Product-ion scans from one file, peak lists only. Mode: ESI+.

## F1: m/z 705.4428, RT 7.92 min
	705.4484 / 999

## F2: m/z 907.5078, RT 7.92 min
	905.5044 / 18
	907.5093 / 999

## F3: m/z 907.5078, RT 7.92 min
	111.0429 / 382
	273.0970 / 624
	291.1073 / 244
	419.3323 / 288
	437.3432 / 769
	453.1578 / 344
	455.3530 / 217
	745.4510 / 482
	907.4994 / 999

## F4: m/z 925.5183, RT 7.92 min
	925.5197 / 999

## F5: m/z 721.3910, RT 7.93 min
	95.0493 / 22
	145.1032 / 16
	159.1169 / 17
	161.0957 / 40
	175.1130 / 25
	189.1269 / 32
	231.1046 / 16
	241.1605 / 19
	265.1967 / 23
	283.2079 / 18
	325.2189 / 36
	343.2268 / 25
	403.2682 / 25
	419.2613 / 20
	421.2741 / 47
	439.2859 / 37
	445.2736 / 48
	463.2872 / 326
	481.2979 / 999
	499.3074 / 887
	559.3266 / 19
	721.3846 / 25

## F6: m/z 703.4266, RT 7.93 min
	703.4270 / 999

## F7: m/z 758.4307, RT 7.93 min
	758.4269 / 999

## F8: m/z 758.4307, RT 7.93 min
	758.4311 / 999
	758.9305 / 169

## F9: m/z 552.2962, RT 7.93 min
	552.2957 / 999

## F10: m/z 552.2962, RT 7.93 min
	184.0739 / 999

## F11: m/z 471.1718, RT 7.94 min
	471.1714 / 999

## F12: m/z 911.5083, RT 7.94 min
	911.5229 / 999

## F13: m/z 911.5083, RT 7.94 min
	405.3517 / 678
	407.3362 / 479
	423.3665 / 850
	453.3371 / 863
	471.3458 / 642
	749.4650 / 549
	911.5191 / 999

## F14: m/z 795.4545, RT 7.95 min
	795.4541 / 999

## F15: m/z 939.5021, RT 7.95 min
	939.4962 / 999

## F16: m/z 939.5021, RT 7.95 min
	325.1159 / 412
	469.3325 / 438
	597.3882 / 448
	939.4951 / 999

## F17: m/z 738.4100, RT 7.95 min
	738.4127 / 999

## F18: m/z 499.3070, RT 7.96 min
	499.3097 / 999

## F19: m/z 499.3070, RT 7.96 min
	159.1180 / 72
	161.0965 / 121
	189.1284 / 74
	325.2209 / 77
	421.2802 / 78
	445.2776 / 78
	463.2904 / 416
	481.3019 / 999
	499.3126 / 174

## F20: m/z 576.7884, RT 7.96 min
	54.0095 / 999
	68.0123 / 133
	203.1799 / 41
	351.2151 / 45
	469.2440 / 54
	504.2816 / 94
	509.2370 / 58
	530.2834 / 41
	535.2703 / 42
	543.2870 / 44
	552.2966 / 133
	552.7975 / 69
	553.2999 / 38
	554.7730 / 77
	555.2747 / 43
	557.2817 / 73
	559.2886 / 38
	565.7958 / 40
	574.3087 / 217
	574.8113 / 113
	576.7863 / 125

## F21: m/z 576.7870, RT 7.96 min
	576.7876 / 999

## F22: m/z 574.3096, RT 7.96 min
	574.3126 / 999

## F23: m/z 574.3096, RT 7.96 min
	73.0288 / 307
	497.2576 / 999
	557.2798 / 254
	574.3124 / 649

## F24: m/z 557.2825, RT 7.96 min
	557.2756 / 999

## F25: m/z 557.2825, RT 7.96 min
	497.2568 / 999
	557.2750 / 186

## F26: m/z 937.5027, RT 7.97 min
	937.4999 / 999

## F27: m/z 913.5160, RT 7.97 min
	455.3522 / 906
	913.5143 / 999

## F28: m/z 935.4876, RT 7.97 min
	935.4880 / 999

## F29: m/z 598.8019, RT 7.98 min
	54.0097 / 999
	68.0126 / 138
	195.1394 / 60
	213.1499 / 46
	275.2031 / 140
	293.2133 / 179
	311.2237 / 73
	346.2609 / 43
	351.2165 / 259
	352.2202 / 52
	353.2306 / 48
	490.3186 / 59
	504.2820 / 40
	543.2900 / 47
	552.2988 / 68
	557.2845 / 82
	559.2908 / 52
	565.2999 / 49
	565.7994 / 58
	574.3110 / 209
	574.8129 / 112
	575.3155 / 61
	576.7889 / 112
	577.2906 / 69
	579.2969 / 93
	579.7989 / 55
	581.2997 / 47
	587.8116 / 53
	588.3123 / 46
	596.3246 / 283
	596.8263 / 149
	598.8025 / 160

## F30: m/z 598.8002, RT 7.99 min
	598.8011 / 999
